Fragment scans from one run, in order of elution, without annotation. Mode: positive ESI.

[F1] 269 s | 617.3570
#,m/z,relative abundance
1,283.152,10000
2,313.154,5225
3,585.320,4324
4,450.256,3369
5,285.080,3076
6,592.997,2971
7,226.112,2839
8,584.345,2786
9,207.100,2732
10,433.214,2467
11,284.154,2440
12,509.260,2440
13,317.199,2388
14,183.134,2255

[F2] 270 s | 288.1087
#,m/z,relative abundance
1,288.105,10000
2,184.043,2394
3,85.067,1818
4,179.111,1742
5,221.136,1470
6,195.092,1425
7,167.014,1349
8,269.096,1302
9,139.107,1091
10,188.021,1061
11,153.004,985
12,286.114,985
13,166.031,909
14,185.025,818

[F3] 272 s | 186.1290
#,m/z,relative abundance
1,125.116,10000
2,130.134,9850
3,99.972,8876
4,163.112,6167
5,129.052,6092
6,181.943,4663

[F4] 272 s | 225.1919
#,m/z,relative abundance
1,225.191,10000
2,183.156,2220
3,125.951,2201
4,133.104,2046
5,160.968,2028
6,185.185,1487
7,169.134,1448
8,137.963,1409
9,159.963,1409
10,166.956,1274
11,186.195,1062
12,179.009,290

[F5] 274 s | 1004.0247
#,m/z,relative abundance
1,943.992,10000
2,554.792,1940
3,945.000,1853
4,970.437,1746
5,242.089,1616
6,209.112,1531
7,794.139,1487
8,365.161,1422
9,446.860,1337
10,966.015,1315
11,768.206,1207
12,834.048,1164
13,294.887,1099
14,354.130,1078

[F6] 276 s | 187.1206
#,m/z,relative abundance
1,187.120,10000
2,164.110,3425
3,145.928,2261
4,99.061,1941
5,146.105,1826
6,95.092,1644
7,119.975,1598
8,147.031,1553
9,158.117,1210
10,163.190,731
11,163.847,525

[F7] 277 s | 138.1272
#,m/z,relative abundance
1,138.125,10000
2,113.967,2301
3,98.058,938

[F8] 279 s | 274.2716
#,m/z,relative abundance
1,274.274,10000
2,193.931,707
3,229.083,589
4,109.097,546
5,159.025,535

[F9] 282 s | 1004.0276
#,m/z,relative abundance
1,944.000,10000
2,294.187,2021
3,945.024,2000
4,303.236,1663
5,619.853,1516
6,940.813,1432
7,587.502,1348
8,899.895,1263
9,329.990,1200
10,897.831,1158
11,802.571,1137
12,270.157,1116
13,443.241,1095
14,916.625,1074

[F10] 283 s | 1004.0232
#,m/z,relative abundance
1,943.988,10000
2,944.035,5225
3,944.997,4580
4,207.110,2598
5,602.737,2179
6,442.760,2067
7,392.781,1956
8,373.962,1871
9,667.633,1871
10,475.861,1732
11,283.152,1620
12,355.806,1564
13,523.276,1564
14,944.120,1537

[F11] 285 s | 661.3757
#,m/z,relative abundance
1,239.125,10000
2,629.350,6138
3,283.151,4250
4,630.351,2937
5,177.088,2137
6,329.192,2000
7,597.326,1775
8,284.155,1687
9,360.208,1637
10,207.099,1625
11,629.490,1525
12,209.109,1488
13,117.965,1238
14,497.036,1138

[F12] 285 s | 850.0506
#,m/z,relative abundance
1,808.004,10000
2,721.037,2311
3,643.615,1887
4,431.951,1863
5,225.927,1840
6,365.274,1675
7,811.008,1675
8,348.981,1650
9,751.745,1650
10,820.388,1580
11,803.623,1462
12,675.992,1344
13,436.868,1321
14,717.672,1250

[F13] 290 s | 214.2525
#,m/z,relative abundance
1,214.250,10000
2,154.964,1039
3,195.137,912
4,101.002,901
5,197.135,753
6,131.930,626
7,149.134,594
8,150.945,573
9,174.949,467

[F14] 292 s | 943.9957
#,m/z,relative abundance
1,943.994,10000
2,638.959,1932
3,825.827,1827
4,854.782,1827
5,492.715,1749
6,446.319,1619
7,326.856,1541
8,676.746,1541
9,228.124,1515
10,850.978,1488
11,563.880,1462
12,710.921,1462
13,407.021,1384
14,756.720,1357

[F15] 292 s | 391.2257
#,m/z,relative abundance
1,283.148,10000
2,207.105,4321
3,325.894,3809
4,208.102,3406
5,376.249,2563
6,354.296,2380
7,177.090,2307
8,289.877,2307
9,359.203,2307
10,333.246,1941
11,353.257,842
12,320.220,476

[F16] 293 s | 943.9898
#,m/z,relative abundance
1,943.990,10000
2,247.130,2345
3,283.198,1931
4,334.830,1862
5,588.616,1632
6,693.284,1586
7,906.007,1448
8,307.258,1403
9,767.591,1403
10,249.107,1241
11,211.131,1218
12,384.844,1172
13,467.184,1149
14,881.640,1149

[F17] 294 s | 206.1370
#,m/z,relative abundance
1,206.139,10000
2,163.107,2197
3,113.058,1996
4,189.841,583
5,102.045,359
6,188.821,336

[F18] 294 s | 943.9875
#,m/z,relative abundance
1,943.999,10000
2,305.251,2057
3,300.855,1976
4,412.067,1492
5,533.288,1451
6,581.010,1451
7,303.219,1411
8,352.779,1371
9,574.679,1351
10,565.006,1331
11,368.989,1290
12,462.831,1290
13,768.533,1190
14,796.243,1129

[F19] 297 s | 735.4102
#,m/z,relative abundance
1,283.151,10000
2,177.088,7915
3,329.191,7563
4,207.099,6929
5,359.199,5859
6,673.373,3186
7,377.216,2291
8,208.098,1821
9,284.155,1512
10,414.217,1425
11,237.114,1410
12,703.394,1410
13,163.072,1366
14,551.270,1351

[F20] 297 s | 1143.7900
#,m/z,relative abundance
1,393.284,10000
2,376.256,7144
3,394.284,3352
4,768.544,3010
5,377.271,2102
6,871.207,1620
7,395.312,1492
8,591.040,1236
9,751.460,1221
10,488.975,1023
11,296.065,980
12,775.303,938
13,164.918,795
14,369.241,767

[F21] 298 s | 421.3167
#,m/z,relative abundance
1,376.259,10000
2,421.319,4436
3,377.261,2571
4,378.268,611
5,292.204,544

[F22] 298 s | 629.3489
#,m/z,relative abundance
1,283.149,10000
2,315.177,5527
3,207.099,4946
4,177.088,4214
5,178.087,2155
6,325.078,1802
7,301.172,1423
8,281.155,1193
9,284.121,1111
10,544.022,1084
11,572.255,1016
12,203.127,1003
13,207.059,989
14,230.967,962

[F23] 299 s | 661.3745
#,m/z,relative abundance
1,315.176,10000
2,283.149,9194
3,177.087,3247
4,207.099,2747
5,316.182,1512
6,284.149,1316
7,208.101,598
8,629.344,447
9,253.136,440

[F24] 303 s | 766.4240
#,m/z,relative abundance
1,207.100,10000
2,283.147,7339
3,703.387,4751
4,329.199,3308
5,284.153,3010
6,228.126,2637
7,359.200,2488
8,194.114,2388
9,347.200,2388
10,600.717,2313
11,253.143,2114
12,401.007,2040
13,384.403,2015
14,270.130,1816

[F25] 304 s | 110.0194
#,m/z,relative abundance
1,110.020,10000
2,77.999,8325
3,99.013,5405
4,90.009,4307
5,87.005,4258
6,97.935,4163
7,99.071,1053
8,98.855,814

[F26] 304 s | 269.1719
#,m/z,relative abundance
1,137.134,10000
2,207.169,8649
3,182.079,8468
4,127.143,8288
5,169.140,7838
6,174.991,7027
7,186.097,6396
8,189.086,5676
9,211.159,5315
10,83.085,4685
11,197.117,4685
12,267.243,4685
13,224.929,2973

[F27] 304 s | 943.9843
#,m/z,relative abundance
1,943.992,10000
2,387.163,2688
3,463.019,2581
4,226.101,2258
5,849.071,2151
6,638.994,1909
7,381.028,1882
8,742.079,1882
9,301.207,1854
10,228.115,1801
11,843.148,1774
12,903.228,1693
13,720.207,1613
14,359.998,1398

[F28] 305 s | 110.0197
#,m/z,relative abundance
1,110.019,10000
2,96.010,5298
3,95.950,2715
4,97.932,2446
5,100.016,2097

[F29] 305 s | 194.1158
#,m/z,relative abundance
1,194.116,10000
2,167.070,5254
3,95.046,2020
4,135.044,1777
5,176.913,1515
6,149.059,1293

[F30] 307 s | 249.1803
#,m/z,relative abundance
1,249.184,10000
2,165.936,1693
3,207.963,1533
4,187.144,1282
5,115.957,1236

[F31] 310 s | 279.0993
#,m/z,relative abundance
1,279.099,10000
2,179.064,1015
3,248.171,842
4,196.915,825
5,220.127,751
6,202.967,611
7,237.006,520
8,277.193,454
9,80.948,313

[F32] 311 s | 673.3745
#,m/z,relative abundance
1,283.149,10000
2,359.201,9946
3,207.097,9048
4,177.089,5044
5,673.374,3958
6,437.193,1337
7,377.221,1040
8,360.205,947
9,208.097,892
10,284.156,719
11,301.162,719
12,378.221,668
13,330.201,656
14,253.137,592

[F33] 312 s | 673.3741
#,m/z,relative abundance
1,359.201,10000
2,283.151,8833
3,207.101,7441
4,673.373,6655
5,177.086,5840
6,377.218,2114
7,284.151,1893
8,253.143,1642
9,208.099,1379
10,178.085,1128
11,177.147,1108
12,370.985,876
13,368.981,856
14,511.123,856

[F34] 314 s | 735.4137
#,m/z,relative abundance
1,207.098,10000
2,283.149,9644
3,359.206,7642
4,177.085,4966
5,329.193,4460
6,673.382,4419
7,703.388,4146
8,704.381,3408
9,253.142,2131
10,407.220,1298
11,284.152,1066
12,377.208,820
13,313.182,813
14,330.197,792

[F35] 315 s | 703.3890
#,m/z,relative abundance
1,359.204,10000
2,207.100,6724
3,283.148,5156
4,177.087,3081
5,644.021,2874
6,673.381,2222
7,253.149,1451
8,228.130,1422
9,473.116,1378
10,314.151,1364
11,645.014,1155
12,179.094,1096
13,360.197,992
14,667.282,963

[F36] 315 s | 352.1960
#,m/z,relative abundance
1,177.086,10000
2,245.123,9683
3,109.103,4590
4,262.148,4363
5,175.146,4136
6,207.096,3408
7,318.010,3408
8,261.230,3044
9,337.221,2864
10,283.149,2590
11,331.306,2546
12,179.103,2500
13,264.896,2410
14,162.011,2363

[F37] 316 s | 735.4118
#,m/z,relative abundance
1,207.097,10000
2,283.152,9800
3,359.204,9360
4,703.385,9336
5,177.087,5073
6,704.386,3394
7,673.373,2393
8,360.208,2119
9,208.100,1285
10,284.151,1245
11,377.214,1189
12,178.089,1051
13,389.215,1047
14,301.163,732

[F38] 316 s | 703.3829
#,m/z,relative abundance
1,283.156,10000
2,359.204,8311
3,207.101,6035
4,703.379,3638
5,208.095,2651
6,177.087,2534
7,132.002,2418
8,578.282,2019
9,377.214,1996
10,645.034,1925
11,691.245,1925
12,178.092,1877
13,644.013,1877
14,597.095,1666

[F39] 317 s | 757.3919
#,m/z,relative abundance
1,757.389,10000
2,727.374,2372
3,177.086,1770
4,718.002,1515
5,498.764,1423
6,508.026,1387
7,528.795,1368
8,384.213,1313
9,466.795,1295
10,472.981,1295
11,469.220,1223
12,695.348,1186
13,543.917,1168
14,383.217,1150

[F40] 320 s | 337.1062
#,m/z,relative abundance
1,337.107,10000
2,335.224,3269
3,240.992,1653
4,275.071,1360
5,133.925,1290
6,319.220,1205
7,300.179,1102
8,332.223,1033
9,154.044,1016
10,313.907,947
11,319.141,826
12,324.369,620

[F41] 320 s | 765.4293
#,m/z,relative abundance
1,283.149,10000
2,359.206,5996
3,733.398,5747
4,207.097,4429
5,177.090,3621
6,284.153,3372
7,734.391,2229
8,521.886,1334
9,362.175,1261
10,591.418,1261
11,302.134,1144
12,703.396,1100
13,177.058,1085
14,360.207,953

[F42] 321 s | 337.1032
#,m/z,relative abundance
1,337.106,10000
2,335.130,1232
3,208.083,1196
4,124.046,1161
5,335.179,1125
6,133.059,1107
7,280.106,1107
8,123.038,1036
9,291.228,1018
10,295.201,982
11,208.140,911
12,197.949,893
13,331.218,893
14,263.197,822

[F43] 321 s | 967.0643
#,m/z,relative abundance
1,922.013,10000
2,923.026,4280
3,922.076,1155
4,425.219,803
5,590.956,803
6,802.768,803
7,502.012,781
8,898.252,737
9,454.961,704
10,865.134,660
11,608.174,638
12,790.043,616
13,963.342,616
14,678.001,605

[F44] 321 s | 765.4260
#,m/z,relative abundance
1,207.098,10000
2,733.387,5591
3,283.154,4109
4,359.192,3147
5,177.088,2979
6,253.144,1742
7,284.147,1730
8,390.234,1652
9,707.069,1327
10,224.131,1209
11,612.937,1079
12,703.365,1040
13,381.057,936
14,673.388,936

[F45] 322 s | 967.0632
#,m/z,relative abundance
1,922.012,10000
2,666.041,1924
3,677.979,1865
4,790.003,1747
5,554.990,1322
6,228.118,1278
7,871.282,1263
8,630.992,1204
9,566.050,1190
10,437.196,1131
11,804.815,1116
12,698.685,1072
13,762.878,1072
14,923.034,1072

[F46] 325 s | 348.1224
#,m/z,relative abundance
1,348.122,10000
2,297.171,1305
3,270.918,1204
4,97.102,1016
5,305.175,1004
6,271.021,916
7,301.163,916
8,329.237,853
9,310.258,690
10,294.902,552
11,231.069,527
12,306.058,502
13,344.026,502

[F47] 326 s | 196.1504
#,m/z,relative abundance
1,196.153,10000
2,173.135,8315
3,177.956,2296
4,154.964,2239
5,155.117,2209
6,179.104,2151
7,139.033,2094
8,174.138,2035
9,169.118,1919
10,167.067,1831
11,153.951,1744
12,170.937,1599
13,177.156,668

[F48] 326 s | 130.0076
#,m/z,relative abundance
1,130.005,10000
2,99.012,3735
3,125.006,3132
4,120.024,2440
5,116.969,1416

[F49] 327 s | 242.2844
#,m/z,relative abundance
1,242.282,10000
2,125.096,3911
3,95.083,3877
4,189.164,2551
5,151.147,2483
6,165.165,2347
7,223.170,1904
8,171.102,408

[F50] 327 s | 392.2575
#,m/z,relative abundance
1,392.253,10000
2,374.249,4741
3,283.139,3882
4,308.206,3499
5,177.089,2198
6,225.144,1989
7,368.924,1453
8,149.023,1434
9,326.848,1300
10,267.221,1185
11,318.235,1109
12,355.237,1052
13,357.174,1013
14,332.154,937

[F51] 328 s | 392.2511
#,m/z,relative abundance
1,392.256,10000
2,207.105,4761
3,283.151,4666
4,308.203,4189
5,331.209,2495
6,206.888,2095
7,159.016,1848
8,351.039,1714
9,374.247,1696
10,187.151,1676
11,155.144,1523
12,208.098,1523
13,377.229,1448
14,258.907,1390

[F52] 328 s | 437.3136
#,m/z,relative abundance
1,308.194,10000
2,392.255,8237
3,224.143,3831
4,317.265,3794
5,393.268,3601
6,310.904,3486
7,374.249,3447
8,357.230,3411
9,311.171,3142
10,395.941,3064
11,418.940,3064
12,268.944,2913
13,426.218,2913
14,321.202,2759

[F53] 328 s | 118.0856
#,m/z,relative abundance
1,118.085,10000
2,117.978,1146
3,118.265,282
4,118.384,183

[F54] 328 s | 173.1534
#,m/z,relative abundance
1,173.151,10000
2,149.943,3979
3,89.060,2527
4,132.001,2070
5,103.075,1801
6,113.988,1801
7,150.013,1532
8,122.012,645
9,132.884,511

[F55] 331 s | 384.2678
#,m/z,relative abundance
1,384.268,10000
2,319.018,1978
3,382.245,1914
4,343.906,1659
5,171.053,1611
6,199.059,1578
7,367.249,1307
8,171.103,1260
9,255.077,1196
10,345.769,1196
11,109.102,1116
12,225.080,1069
13,206.045,957
14,309.193,765

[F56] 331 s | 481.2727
#,m/z,relative abundance
1,283.152,10000
2,207.098,9180
3,163.070,8730
4,177.091,5039
5,269.127,4851
6,195.113,4775
7,301.158,4775
8,342.181,4514
9,156.986,3730
10,449.252,3545
11,181.082,3433
12,357.178,3359
13,401.208,3208
14,329.181,3022

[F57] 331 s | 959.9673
#,m/z,relative abundance
1,959.968,10000
2,177.089,5547
3,208.096,5259
4,207.082,4976
5,730.253,4219
6,240.948,4075
7,361.924,3838
8,460.700,3696
9,383.092,3364
10,536.070,3364
11,898.447,3318
12,223.097,3176
13,449.805,3032
14,607.109,3032

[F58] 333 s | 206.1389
#,m/z,relative abundance
1,206.140,10000
2,170.005,2200
3,159.038,1555
4,125.985,1511
5,154.995,1311
6,188.122,467

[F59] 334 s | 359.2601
#,m/z,relative abundance
1,299.230,10000
2,256.223,5503
3,300.239,4497
4,233.174,2834
5,113.023,2615
6,154.007,2588
7,115.075,2507
8,247.911,1989
9,322.019,1880
10,265.248,1744
11,275.942,1744
12,88.037,1716
13,341.251,1716
14,322.851,1608

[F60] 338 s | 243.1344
#,m/z,relative abundance
1,243.138,10000
2,240.076,2749
3,95.084,2520
4,183.170,1884
5,218.920,1884
6,179.010,1858
7,127.147,1807
8,228.101,1680
9,226.175,1628
10,209.152,1603
11,227.131,1450
12,193.027,1375
13,137.958,1221

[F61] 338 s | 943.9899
#,m/z,relative abundance
1,943.990,10000
2,404.038,4778
3,500.526,3481
4,413.864,3223
5,198.006,3110
6,661.616,3074
7,819.813,2925
8,895.995,2852
9,243.952,2815
10,317.396,2815
11,821.973,2482
12,293.215,2333
13,740.964,2296
14,698.989,2260

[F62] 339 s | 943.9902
#,m/z,relative abundance
1,375.158,10000
2,662.183,9872
3,343.130,9622
4,496.935,8874
5,437.695,8624
6,706.670,7626
7,395.031,7498
8,557.323,7249
9,778.644,7121
10,892.387,7121
11,557.105,6999
12,308.752,6875
13,904.804,6625
14,397.249,6372

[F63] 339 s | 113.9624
#,m/z,relative abundance
1,114.090,10000
2,113.961,2656
3,113.254,526

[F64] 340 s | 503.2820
#,m/z,relative abundance
1,283.150,10000
2,207.094,4885
3,177.091,3572
4,284.154,3110
5,359.203,2788
6,288.003,2004
7,163.077,1958
8,236.129,1866
9,181.117,1843
10,209.118,1774
11,418.106,1659
12,253.144,1636
13,375.141,1613
14,481.074,1589

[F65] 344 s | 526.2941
#,m/z,relative abundance
1,191.085,10000
2,255.136,2727
3,192.083,1146
4,192.107,739
5,459.150,727
6,190.971,634
7,497.961,581
8,255.193,564
9,272.163,564
10,445.094,512
11,237.915,494
12,446.074,482
13,223.121,477
14,413.282,424

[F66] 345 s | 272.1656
#,m/z,relative abundance
1,191.082,10000
2,192.094,1384
3,214.112,1148
4,210.901,817
5,237.221,734
6,199.163,722
7,223.109,639
8,218.865,568
9,170.894,544

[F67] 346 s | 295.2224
#,m/z,relative abundance
1,279.228,10000
2,277.213,6644
3,97.098,5835
4,293.242,5835
5,249.216,5093
6,255.059,5093
7,185.093,4595
8,253.007,4534
9,255.225,4472
10,280.229,4410
11,199.980,4348
12,212.098,4284
13,201.164,4160
14,231.216,3851

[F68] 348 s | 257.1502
#,m/z,relative abundance
1,257.154,10000
2,97.098,1942
3,154.125,1715
4,95.084,1694
5,143.106,1343
6,192.089,1343
7,214.918,1322
8,223.131,1116
9,159.927,1095
10,211.205,992
11,238.056,826
12,185.175,434

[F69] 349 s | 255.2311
#,m/z,relative abundance
1,220.213,10000
2,237.227,6045
3,255.235,5986
4,125.132,5933
5,82.073,5762
6,191.084,4690
7,197.133,4690
8,239.199,3672
9,109.100,3503
10,235.128,3164

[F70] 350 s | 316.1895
#,m/z,relative abundance
1,149.102,10000
2,257.145,8945
3,296.229,7725
4,279.226,6260
5,229.094,5527
6,100.954,5122
7,233.913,5039
8,212.961,1219
9,82.082,1057

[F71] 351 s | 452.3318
#,m/z,relative abundance
1,266.126,10000
2,207.105,9384
3,140.143,8263
4,227.039,8263
5,365.287,7550
6,340.077,6833
7,370.931,6833
8,340.126,6733
9,450.296,6629
10,195.020,5508
11,278.180,5508
12,280.156,5304
13,313.296,5304
14,367.063,5304

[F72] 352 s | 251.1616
#,m/z,relative abundance
1,195.104,10000
2,165.106,2898
3,123.119,2207
4,204.908,2101
5,196.102,2021
6,175.148,1782
7,179.099,1622
8,210.928,1622
9,170.075,1516
10,185.979,1383
11,245.961,1383
12,135.974,1356
13,251.159,1064
14,170.133,798

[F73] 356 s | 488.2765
#,m/z,relative abundance
1,283.151,10000
2,207.097,9810
3,177.088,7598
4,253.139,4495
5,359.205,4194
6,315.176,3740
7,285.163,2539
8,360.204,2429
9,284.157,2375
10,269.133,2192
11,208.101,1802
12,239.126,1802
13,178.093,1765
14,223.128,1501

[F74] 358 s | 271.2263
#,m/z,relative abundance
1,253.217,10000
2,143.115,5528
3,85.100,4297
4,113.094,4167
5,225.220,4167
6,121.107,4078
7,135.111,4078
8,243.100,3947
9,185.053,3639
10,125.134,3553
11,165.157,3422
12,181.155,3378
13,226.117,3203
14,255.191,3203

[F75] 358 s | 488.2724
#,m/z,relative abundance
1,285.162,10000
2,207.098,8154
3,177.090,7949
4,253.146,7686
5,283.153,7358
6,228.125,3079
7,209.113,2961
8,361.212,2903
9,270.127,2610
10,269.132,2493
11,239.120,2463
12,453.081,2405
13,402.711,2346
14,251.111,2258

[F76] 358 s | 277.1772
#,m/z,relative abundance
1,277.180,10000
2,235.169,1670
3,222.119,1418
4,259.166,1365
5,135.114,1346
6,259.134,1346
7,107.067,1328
8,219.101,1274
9,221.114,1005
10,258.161,1005
11,99.041,988
12,159.111,969
13,236.168,557

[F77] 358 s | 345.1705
#,m/z,relative abundance
1,345.169,10000
2,158.970,4902
3,334.698,2028
4,283.015,1831
5,111.116,1732
6,176.978,1654
7,209.193,1536
8,125.131,1497
9,197.191,1476
10,163.071,1378
11,326.240,1299
12,275.231,1201
13,286.113,1083
14,297.172,1043

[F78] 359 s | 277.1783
#,m/z,relative abundance
1,227.015,10000
2,217.157,9891
3,167.915,8793
4,203.108,7362
5,215.177,6486
6,259.202,5498
7,176.062,3626
8,218.230,2198

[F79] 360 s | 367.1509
#,m/z,relative abundance
1,367.153,10000
2,327.142,1302
3,317.046,1274
4,365.239,1107
5,333.239,1036
6,326.939,966
7,198.962,938
8,201.027,869
9,324.096,784
10,305.233,686
11,344.096,616
12,365.147,476
13,329.325,280

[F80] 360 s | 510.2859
#,m/z,relative abundance
1,207.099,10000
2,283.153,8965
3,359.203,8506
4,177.087,8442
5,360.204,1744
6,329.194,1676
7,377.209,1106
8,301.164,1044
9,284.153,999
10,178.091,993
11,208.100,959
12,283.188,909
13,223.129,779
14,253.150,655

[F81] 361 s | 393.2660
#,m/z,relative abundance
1,102.983,10000
2,320.990,6802
3,177.093,6599
4,303.107,6000
5,375.255,5932
6,273.815,5734
7,359.203,5333
8,283.146,5266
9,391.316,5133
10,233.191,5000
11,361.017,4734
12,123.084,4599
13,372.133,4401
14,111.115,4333

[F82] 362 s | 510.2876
#,m/z,relative abundance
1,207.099,10000
2,283.152,8691
3,177.086,7256
4,359.204,5122
5,253.141,3042
6,284.156,1521
7,254.149,1241
8,360.214,1185
9,239.119,1086
10,364.182,881
11,191.104,801
12,208.098,751
13,377.214,695
14,429.298,608

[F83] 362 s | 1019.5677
#,m/z,relative abundance
1,283.153,10000
2,597.318,6641
3,207.100,6401
4,177.088,3721
5,988.582,3599
6,673.372,3525
7,598.323,2898
8,987.550,2610
9,169.024,2416
10,253.147,2053
11,846.733,1884
12,871.092,1884
13,535.082,1860
14,850.535,1740

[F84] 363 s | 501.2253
#,m/z,relative abundance
1,501.227,10000
2,283.148,4136
3,333.030,2474
4,187.020,2128
5,381.193,1852
6,296.920,1816
7,177.035,1609
8,485.326,1488
9,418.207,1436
10,212.924,1349
11,377.921,1349
12,228.122,1332
13,101.069,1298
14,207.100,1263

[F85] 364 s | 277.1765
#,m/z,relative abundance
1,277.180,10000
2,145.121,3530
3,198.024,3093
4,141.016,2375
5,195.911,2375
6,234.190,2281
7,202.870,2156
8,237.993,1843
9,258.228,1687
10,260.213,1687

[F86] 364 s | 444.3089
#,m/z,relative abundance
1,399.253,10000
2,400.253,4487
3,299.161,3635
4,189.071,2991
5,397.054,2932
6,371.158,2903
7,137.001,2522
8,408.057,2434
9,419.179,2375
10,300.151,2346
11,398.156,2288
12,199.148,2200
13,257.036,2141
14,331.185,2083

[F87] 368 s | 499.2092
#,m/z,relative abundance
1,499.204,10000
2,331.021,3284
3,286.053,1248
4,468.192,667
5,144.112,546
6,433.280,539
7,454.244,539
8,228.120,532
9,197.119,497
10,461.839,497
11,335.132,461
12,381.089,461
13,319.183,454
14,187.017,433

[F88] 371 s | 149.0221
#,m/z,relative abundance
1,149.022,10000
2,121.027,799

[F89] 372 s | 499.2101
#,m/z,relative abundance
1,499.209,10000
2,331.020,2925
3,187.022,2203
4,126.995,1927
5,257.141,1825
6,343.992,1807
7,253.085,1532
8,187.980,1428
9,213.196,1428
10,225.072,1394
11,460.191,1290
12,454.249,1188
13,479.256,1188
14,302.151,1119

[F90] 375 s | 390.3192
#,m/z,relative abundance
1,355.285,10000
2,207.099,3896
3,356.279,3130
4,299.262,2837
5,177.088,2568
6,225.042,2522
7,329.209,2252
8,212.178,2028
9,263.240,1847
10,105.075,1757
11,253.266,1735
12,167.140,1666
13,190.849,1532
14,223.057,1532

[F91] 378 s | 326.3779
#,m/z,relative abundance
1,326.375,10000
2,177.112,2527
3,183.038,2500
4,214.002,2473
5,157.157,2207
6,209.025,2155
7,151.072,2101
8,309.155,1915
9,142.151,1835
10,227.132,1569
11,243.970,1569
12,283.273,1516
13,149.008,1489
14,284.287,1410

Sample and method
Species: Homo sapiens
Acquired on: maXis
Study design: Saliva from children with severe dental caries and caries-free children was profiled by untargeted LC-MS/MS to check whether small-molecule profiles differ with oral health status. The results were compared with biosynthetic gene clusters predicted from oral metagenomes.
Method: C18 reverse phase, ESI positive, maXis
Dentition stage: Mixed
Extract: methanol-water (4:1)
Material: saliva
Clinical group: healthy, caries free
Title: Children Saliva
Keywords: Saliva Childhood Caries Health
